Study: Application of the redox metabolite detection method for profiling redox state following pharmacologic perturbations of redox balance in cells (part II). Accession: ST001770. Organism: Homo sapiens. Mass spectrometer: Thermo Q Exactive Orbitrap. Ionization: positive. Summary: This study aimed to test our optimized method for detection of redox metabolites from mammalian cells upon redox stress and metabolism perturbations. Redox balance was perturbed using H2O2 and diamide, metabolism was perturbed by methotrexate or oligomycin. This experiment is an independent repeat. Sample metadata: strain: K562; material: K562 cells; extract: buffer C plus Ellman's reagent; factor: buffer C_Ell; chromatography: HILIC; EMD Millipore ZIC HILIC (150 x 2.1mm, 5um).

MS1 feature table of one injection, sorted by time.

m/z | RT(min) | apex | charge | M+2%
391.283 | 9.45 | 1.6e5 | - | -
761.585 | 9.45 | 1.5e5 | - | -
130.010 | 9.45 | 1.3e5 | - | -
105.074 | 9.48 | 9.2e5 | - | -
375.053 | 9.48 | 6.8e5 | - | -
375.040 | 9.48 | 5.7e5 | - | -
162.076 | 9.48 | 5.6e5 | - | -
361.056 | 9.48 | 5.1e5 | - | -
284.028 | 9.48 | 5.1e5 | - | -
267.097 | 9.48 | 4.6e5 | - | -
383.038 | 9.48 | 4.2e5 | - | -
157.074 | 9.48 | 3.5e5 | - | -
263.087 | 9.48 | 3.2e5 | - | -
276.998 | 9.48 | 2.9e5 | - | -
465.014 | 9.48 | 2.7e5 | - | -
258.054 | 9.48 | 2.4e5 | - | -
256.012 | 9.48 | 2.2e5 | - | -
214.986 | 9.48 | 2.2e5 | - | -
195.122 | 9.48 | 2.2e5 | - | -
172.116 | 9.48 | 2.1e5 | - | -
378.083 | 9.48 | 2.1e5 | - | -
101.017 | 9.48 | 2.0e5 | - | -
340.000 | 9.48 | 1.9e5 | - | -
194.084 | 9.48 | 1.9e5 | - | -
306.074 | 9.48 | 1.8e5 | - | -
266.123 | 9.48 | 1.7e5 | - | -
420.318 | 9.48 | 1.7e5 | - | -
228.232 | 9.48 | 1.6e5 | - | -
245.112 | 9.48 | 1.6e5 | - | -
83.270 | 9.48 | 1.5e5 | - | -
360.149 | 9.48 | 1.4e5 | - | -
334.196 | 9.48 | 1.3e5 | - | -
209.077 | 9.48 | 1.3e5 | - | -
730.109 | 9.48 | 1.3e5 | - | -
89.107 | 9.48 | 1.0e5 | - | -
328.011 | 9.48 | 1.0e5 | - | -
146.045 | 9.48 | 9.6e4 | - | -
263.073 | 9.52 | 7.6e5 | - | -
391.193 | 9.52 | 4.6e5 | - | -
130.046 | 9.52 | 4.0e5 | - | -
135.101 | 9.52 | 3.7e5 | - | -
371.041 | 9.52 | 3.4e5 | - | -
365.104 | 9.52 | 3.4e5 | - | -
274.103 | 9.52 | 3.4e5 | - | -
219.097 | 9.52 | 3.0e5 | - | -
234.077 | 9.52 | 2.6e5 | - | -
158.081 | 9.52 | 2.1e5 | - | -
100.076 | 9.52 | 2.1e5 | - | -
313.143 | 9.52 | 1.7e5 | - | -
144.065 | 9.52 | 1.7e5 | - | -
552.076 | 9.52 | 1.7e5 | - | -
169.986 | 9.52 | 1.4e5 | - | -
171.138 | 9.52 | 1.2e5 | - | -
239.138 | 9.55 | 5.6e5 | - | -
384.114 | 9.55 | 5.5e5 | - | -
147.168 | 9.55 | 3.7e5 | - | -
338.341 | 9.55 | 3.3e5 | - | -
112.112 | 9.55 | 3.1e5 | - | -
331.002 | 9.55 | 3.1e5 | - | -
425.043 | 9.55 | 2.6e5 | - | -
227.102 | 9.55 | 2.3e5 | - | -
279.158 | 9.55 | 1.7e5 | - | -
665.163 | 9.55 | 1.5e5 | - | -
308.096 | 9.55 | 5.6e4 | - | -
308.069 | 9.55 | 5.0e4 | - | -
272.171 | 9.59 | 2.8e5 | - | -
144.982 | 9.59 | 2.4e5 | - | -
242.077 | 9.63 | 1.0e6 | - | -
353.122 | 9.66 | 4.3e5 | - | -
166.062 | 9.70 | 6.1e5 | - | -
183.734 | 9.73 | 1.1e6 | - | -
572.186 | 9.73 | 7.3e5 | - | -
91.784 | 9.73 | 5.1e5 | - | -
154.074 | 9.73 | 4.9e5 | - | -
537.041 | 9.77 | 9.0e5 | - | -
71.073 | 9.77 | 5.0e5 | - | -
149.057 | 9.77 | 4.8e5 | - | -
80.973 | 9.77 | 2.9e5 | - | -
871.199 | 9.84 | 5.9e5 | - | -
116.070 | 9.84 | 4.7e5 | - | -
170.092 | 9.84 | 3.3e5 | - | -
147.168 | 9.84 | 2.8e5 | - | -
258.109 | 9.88 | 5.3e5 | - | -
76.459 | 9.88 | 4.6e5 | - | -
219.097 | 9.88 | 4.4e5 | - | -
184.415 | 9.88 | 4.2e5 | - | -
76.458 | 9.88 | 2.7e5 | - | -
509.070 | 9.91 | 4.8e5 | - | -
430.037 | 9.91 | 3.4e5 | - | -
529.046 | 9.91 | 2.8e5 | - | -
298.096 | 9.91 | 2.7e5 | - | -
71.571 | 9.91 | 1.2e5 | - | -
376.026 | 9.95 | 8.4e5 | - | -
274.068 | 9.95 | 5.3e5 | - | -
837.144 | 9.95 | 4.2e5 | - | -
74.024 | 9.95 | 3.5e5 | - | -
272.999 | 9.95 | 3.4e5 | - | -
664.114 | 9.95 | 2.5e5 | - | -
123.040 | 9.95 | 2.2e5 | - | -
112.112 | 9.95 | 1.7e5 | - | -
119.089 | 9.95 | 1.6e5 | - | -
110.071 | 9.98 | 6.0e5 | - | -
505.118 | 9.98 | 4.6e5 | - | -
184.042 | 9.98 | 3.5e5 | - | -
716.155 | 9.98 | 2.7e5 | - | -
126.266 | 9.98 | 2.6e5 | - | -
250.999 | 9.98 | 1.9e5 | - | -
75.100 | 9.98 | 1.4e5 | - | -
136.021 | 9.98 | 1.1e5 | - | -
157.080 | 10.02 | 5.0e5 | - | -
184.057 | 10.02 | 3.9e5 | - | -
932.096 | 10.02 | 3.2e5 | - | -
239.148 | 10.02 | 1.9e5 | - | -
313.143 | 10.02 | 1.8e5 | - | -
475.094 | 10.02 | 1.4e5 | - | -
761.584 | 10.02 | 1.3e5 | - | -
738.084 | 10.05 | 4.4e5 | - | -
786.598 | 10.05 | 1.1e5 | - | -
184.007 | 10.09 | 7.2e5 | - | -
310.112 | 10.09 | 5.6e5 | - | -
544.122 | 10.09 | 2.8e5 | - | -
119.085 | 10.09 | 1.7e5 | - | -
146.980 | 10.09 | 1.5e5 | - | -
183.733 | 10.09 | 1.4e5 | - | -
396.163 | 10.09 | 1.1e5 | - | -
606.144 | 10.13 | 7.3e5 | - | -
927.139 | 10.13 | 6.0e5 | - | -
639.071 | 10.13 | 6.0e5 | - | -
550.105 | 10.13 | 4.3e5 | - | -
275.052 | 10.13 | 3.8e5 | - | -
367.077 | 10.13 | 2.7e5 | - | -
184.093 | 10.13 | 2.4e5 | - | -
428.178 | 10.13 | 2.2e5 | - | -
359.096 | 10.13 | 1.1e5 | - | -
216.014 | 10.16 | 9.7e5 | - | -
845.148 | 10.16 | 8.5e5 | - | -
234.024 | 10.16 | 8.5e5 | - | -
343.112 | 10.16 | 6.9e5 | - | -
194.032 | 10.16 | 6.6e5 | - | -
195.017 | 10.16 | 5.9e5 | - | -
90.055 | 10.16 | 5.8e5 | - | -
325.101 | 10.16 | 5.4e5 | - | -
290.020 | 10.16 | 4.2e5 | - | -
300.084 | 10.16 | 4.1e5 | - | -
405.068 | 10.16 | 2.9e5 | - | -
757.087 | 10.16 | 2.8e5 | - | -
377.097 | 10.16 | 2.8e5 | - | -
123.979 | 10.16 | 2.3e5 | - | -
122.995 | 10.16 | 2.3e5 | - | -
325.042 | 10.16 | 2.2e5 | - | -
291.016 | 10.16 | 1.6e5 | - | -
483.045 | 10.16 | 1.5e5 | - | -
391.284 | 10.16 | 1.5e5 | - | -
455.075 | 10.16 | 1.5e5 | - | -
133.074 | 10.16 | 1.4e5 | - | -
275.038 | 10.16 | 1.3e5 | - | -
307.091 | 10.16 | 1.2e5 | - | -
70.456 | 10.16 | 9.7e4 | - | -
423.130 | 10.20 | 9.4e5 | - | -
205.082 | 10.20 | 5.7e5 | - | -
656.096 | 10.20 | 5.2e5 | - | -
315.058 | 10.20 | 4.1e5 | - | -
625.114 | 10.20 | 3.9e5 | - | -
296.064 | 10.20 | 3.4e5 | - | -
456.148 | 10.20 | 2.7e5 | - | -
102.128 | 10.20 | 2.3e5 | - | -
105.104 | 10.20 | 2.3e5 | - | -
112.050 | 10.20 | 2.1e5 | - | -
132.121 | 10.20 | 2.0e5 | - | -
126.055 | 10.20 | 1.9e5 | - | -
184.096 | 10.20 | 1.9e5 | - | -
202.107 | 10.20 | 1.8e5 | - | -
433.330 | 10.20 | 1.7e5 | - | -
483.149 | 10.20 | 1.3e5 | - | -
537.165 | 10.20 | 1.1e5 | - | -
104.135 | 10.20 | 9.5e4 | - | -
615.153 | 10.23 | 1.0e6 | 1 | -
324.058 | 10.23 | 9.3e5 | - | -
616.044 | 10.23 | 6.9e5 | - | -
104.110 | 10.23 | 6.1e5 | - | -
415.122 | 10.23 | 5.8e5 | - | -
422.035 | 10.23 | 5.4e5 | 1 | -
166.071 | 10.23 | 4.7e5 | - | -
104.111 | 10.23 | 3.9e5 | - | -
168.065 | 10.23 | 3.6e5 | - | -
257.041 | 10.23 | 3.2e5 | - | -
760.583 | 10.23 | 3.0e5 | - | -
572.066 | 10.23 | 2.3e5 | - | -
88.076 | 10.23 | 2.2e5 | - | -
177.127 | 10.23 | 2.1e5 | - | -
468.077 | 10.23 | 2.0e5 | - | -
279.101 | 10.23 | 2.0e5 | - | -
274.091 | 10.23 | 1.9e5 | - | -
123.044 | 10.23 | 1.7e5 | - | -
136.048 | 10.23 | 1.7e5 | - | -
292.102 | 10.23 | 1.7e5 | - | -
75.100 | 10.23 | 1.7e5 | - | -
90.091 | 10.23 | 1.4e5 | - | -
458.118 | 10.23 | 1.3e5 | - | -
104.078 | 10.23 | 1.2e5 | - | -
